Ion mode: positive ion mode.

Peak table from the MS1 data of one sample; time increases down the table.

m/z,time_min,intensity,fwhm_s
297.084,6.14,2.0e1,8
795.330,6.14,1.3e1,7
677.258,6.16,2.2e1,7
124.076,6.17,2.8e1,5
713.261,6.17,1.7e1,9
574.264,6.17,1.1e1,8
746.231,6.17,1.0e1,6
699.263,6.19,2.5e1,15
361.088,6.19,2.0e1,7
565.176,6.19,1.1e1,8
122.060,6.21,2.4e1,11
207.065,6.21,1.9e1,8
667.090,6.21,1.4e1,12
323.117,6.21,1.2e1,9
755.271,6.21,1.1e1,10
178.994,6.24,1.4e1,8
369.088,6.24,1.2e1,13
661.258,6.26,2.9e1,4
637.272,6.26,2.6e1,16
154.964,6.26,2.4e1,13
558.200,6.28,2.2e1,7
614.136,6.29,2.2e1,5
673.097,6.29,1.6e1,5
153.957,6.29,1.0e1,11
231.049,6.31,2.7e1,10
683.262,6.31,2.3e1,8
775.322,6.33,2.1e1,8
871.325,6.34,2.3e1,5
703.226,6.34,2.1e1,8
587.237,6.34,1.3e1,9
281.052,6.36,1.6e1,13
324.988,6.36,1.3e1,6
159.963,6.36,9.1e0,10
462.135,6.38,2.5e1,7
782.313,6.39,2.4e1,9
554.203,6.39,2.0e1,9
747.283,6.39,1.6e1,13
725.270,6.41,2.9e1,8
178.989,6.41,1.8e1,15
645.256,6.46,2.6e1,18
